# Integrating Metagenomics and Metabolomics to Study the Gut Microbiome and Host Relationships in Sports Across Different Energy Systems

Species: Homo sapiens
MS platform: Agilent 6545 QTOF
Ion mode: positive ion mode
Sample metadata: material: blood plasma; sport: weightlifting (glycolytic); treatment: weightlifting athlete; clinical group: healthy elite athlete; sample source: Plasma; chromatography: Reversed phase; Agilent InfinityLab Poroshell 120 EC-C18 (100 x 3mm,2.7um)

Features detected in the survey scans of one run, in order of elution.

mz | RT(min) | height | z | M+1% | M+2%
228.269 | 17.03 | 4.0e3 | - | - | -
163.112 | 17.03 | 3.8e3 | - | - | -
696.616 | 17.03 | 3.4e3 | - | - | -
694.549 | 17.03 | 2.7e3 | - | - | -
794.722 | 17.03 | 2.2e3 | - | - | -
898.657 | 17.03 | 2.1e3 | - | - | -
369.430 | 17.03 | 2.0e3 | - | - | -
431.353 | 17.05 | 7.9e3 | 1 | 29 | -
429.374 | 17.05 | 4.6e3 | - | - | -
628.500 | 17.05 | 4.4e3 | 1 | 54 | -
541.368 | 17.05 | 4.2e3 | - | - | -
321.315 | 17.05 | 3.1e3 | - | - | -
591.432 | 17.05 | 3.0e3 | - | - | -
525.393 | 17.05 | 2.9e3 | - | - | -
844.619 | 17.05 | 2.2e3 | - | - | -
391.357 | 17.07 | 6.3e3 | - | - | -
405.373 | 17.07 | 6.2e3 | - | - | -
868.630 | 17.07 | 3.1e3 | - | - | -
854.171 | 17.07 | 3.0e3 | - | - | -
640.549 | 17.07 | 3.0e3 | - | - | -
458.349 | 17.07 | 2.5e3 | - | - | -
428.368 | 17.07 | 2.4e3 | - | - | -
675.510 | 17.07 | 2.2e3 | - | - | -
415.036 | 17.07 | 2.1e3 | - | - | -
579.427 | 17.07 | 2.0e3 | - | - | -
598.510 | 17.07 | 1.8e3 | - | - | -
875.790 | 17.07 | 1.6e3 | - | - | -
435.349 | 17.08 | 7.6e3 | - | - | -
305.304 | 17.08 | 5.4e3 | - | - | -
672.528 | 17.08 | 3.6e3 | - | - | -
613.523 | 17.08 | 2.8e3 | - | - | -
402.359 | 17.08 | 2.6e3 | - | - | -
898.685 | 17.08 | 1.9e3 | - | - | -
295.107 | 17.10 | 8.0e3 | - | - | -
606.243 | 17.10 | 4.8e3 | - | - | -
605.235 | 17.10 | 4.6e3 | - | - | -
421.368 | 17.10 | 3.0e3 | - | - | -
123.117 | 17.10 | 2.5e3 | - | - | -
854.289 | 17.10 | 2.4e3 | - | - | -
613.184 | 17.11 | 8.3e3 | 1 | 43 | -
